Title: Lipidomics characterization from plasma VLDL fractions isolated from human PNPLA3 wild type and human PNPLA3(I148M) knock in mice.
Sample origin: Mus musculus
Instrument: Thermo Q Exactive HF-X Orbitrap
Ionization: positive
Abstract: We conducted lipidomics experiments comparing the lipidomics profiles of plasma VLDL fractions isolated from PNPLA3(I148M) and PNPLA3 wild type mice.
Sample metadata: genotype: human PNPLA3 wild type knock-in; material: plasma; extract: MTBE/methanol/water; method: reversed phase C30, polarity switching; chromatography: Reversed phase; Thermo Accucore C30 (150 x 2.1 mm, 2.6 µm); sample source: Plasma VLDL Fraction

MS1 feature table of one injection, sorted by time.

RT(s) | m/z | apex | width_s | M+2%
940 | 364.3054 | 1.2e5 | 14 | -
940 | 476.3068 | 1.2e5 | 4 | -
940 | 204.1342 | 1.2e5 | 9 | -
940 | 327.2016 | 1.1e5 | 10 | -
941 | 263.1866 | 1.0e5 | 36 | -
941 | 321.2037 | 1.0e5 | 24 | -
942 | 281.2335 | 1.0e5 | 23 | -
943 | 240.1808 | 1.3e5 | 11 | -
943 | 228.1456 | 1.3e5 | 66 | -
943 | 227.2118 | 1.2e5 | 20 | -
943 | 241.0955 | 1.0e5 | 13 | -
943 | 282.1175 | 1.2e5 | 16 | -
943 | 230.1751 | 1.1e5 | 11 | -
944 | 605.5989 | 1.6e5 | 151 | -
944 | 340.3321 | 1.0e5 | 9 | -
945 | 354.2849 | 1.2e5 | 19 | -
946 | 730.6620 | 1.2e5 | 9 | -
947 | 275.1172 | 2.0e5 | 17 | -
947 | 214.1801 | 1.4e5 | 31 | -
947 | 295.2127 | 1.3e5 | 65 | -
947 | 762.6008 | 1.2e5 | 8 | -
947 | 341.2297 | 1.2e5 | 9 | -
948 | 679.6352 | 1.5e5 | 59 | -
948 | 226.0120 | 1.3e5 | 35 | -
948 | 331.2092 | 1.0e5 | 8 | -
949 | 641.5983 | 3.8e5 | 11 | -
949 | 409.3718 | 1.1e5 | 6 | -
950 | 244.1404 | 1.5e5 | 83 | -
950 | 513.4196 | 1.9e5 | 33 | -
950 | 643.6106 | 1.8e5 | 8 | -
950 | 305.0290 | 1.5e5 | 282 | -
950 | 407.3350 | 1.1e5 | 18 | -
950 | 221.1011 | 1.0e5 | 23 | -
950 | 263.1495 | 1.0e5 | 4 | -
951 | 621.6293 | 2.1e5 | 10 | -
951 | 494.4762 | 1.5e5 | 231 | -
951 | 246.2427 | 1.3e5 | 31 | -
952 | 632.5823 | 1.9e5 | 14 | -
952 | 266.1475 | 1.5e5 | 18 | -
952 | 723.5144 | 1.3e5 | 9 | -
952 | 283.0700 | 9.9e4 | 13 | -
953 | 211.0925 | 1.7e5 | 214 | -
953 | 381.1496 | 1.3e5 | 28 | -
953 | 251.2230 | 1.2e5 | 33 | -
955 | 811.6691 | 1.4e5 | 12 | -
955 | 546.2855 | 1.3e5 | 14 | -
955 | 496.3849 | 1.2e5 | 36 | -
955 | 761.6720 | 1.2e5 | 11 | -
955 | 212.1757 | 1.1e5 | 12 | -
956 | 570.5474 | 2.6e5 | 8 | -
956 | 551.2409 | 1.5e5 | 14 | -
956 | 238.1660 | 1.4e5 | 15 | -
956 | 770.6903 | 1.2e5 | 47 | -
956 | 302.3055 | 1.1e5 | 10 | -
956 | 1072.9431 | 1.1e5 | 33 | -
956 | 726.4625 | 1.1e5 | 8 | -
956 | 550.6293 | 1.0e5 | 12 | -
957 | 346.3330 | 2.9e5 | 5 | -
957 | 299.2580 | 2.5e5 | 7 | -
957 | 747.5236 | 2.1e5 | 12 | -
957 | 437.1933 | 1.5e5 | 66 | -
957 | 311.1447 | 1.4e5 | 8 | -
957 | 665.5990 | 1.4e5 | 54 | -
957 | 223.0701 | 1.3e5 | 9 | -
957 | 987.8948 | 1.3e5 | 12 | -
957 | 241.0696 | 1.2e5 | 9 | -
957 | 689.6434 | 1.1e5 | 13 | -
957 | 633.6300 | 1.1e5 | 12 | -
957 | 294.2275 | 1.1e5 | 5 | -
958 | 726.6102 | 1.4e5 | 20 | -
958 | 227.2118 | 1.3e5 | 20 | -
958 | 740.5793 | 1.3e5 | 6 | -
958 | 751.6331 | 1.2e5 | 8 | -
958 | 337.1607 | 1.2e5 | 13 | -
958 | 365.1925 | 1.1e5 | 25 | -
958 | 235.1915 | 1.0e5 | 16 | -
958 | 536.5234 | 1.0e5 | 21 | -
959 | 266.1476 | 1.2e5 | 7 | -
959 | 766.7186 | 1.1e5 | 8 | -
959 | 278.1601 | 1.1e5 | 15 | -
959 | 301.1260 | 1.0e5 | 5 | -
959 | 549.4835 | 1.0e5 | 10 | -
959 | 535.5022 | 3.0e5 | 156 | -
959 | 488.5040 | 1.3e5 | 12 | -
959 | 240.1705 | 1.2e5 | 34 | -
959 | 211.1441 | 1.2e5 | 7 | -
960 | 243.0194 | 1.9e5 | 20 | -
962 | 309.1673 | 1.0e5 | 22 | -
963 | 578.6602 | 1.6e5 | 6 | -
964 | 506.5130 | 2.2e5 | 179 | -
964 | 282.1176 | 1.1e5 | 8 | -
964 | 222.1348 | 1.1e5 | 12 | -
967 | 275.1173 | 1.7e5 | 11 | -
967 | 354.2850 | 1.0e5 | 5 | -
968 | 226.0122 | 1.5e5 | 25 | -
968 | 364.3054 | 1.1e5 | 10 | -
969 | 248.1241 | 1.8e5 | 230 | -
969 | 343.2456 | 1.2e5 | 9 | -
969 | 903.2789 | 1.2e5 | 4 | -
969 | 407.3346 | 1.1e5 | 15 | -
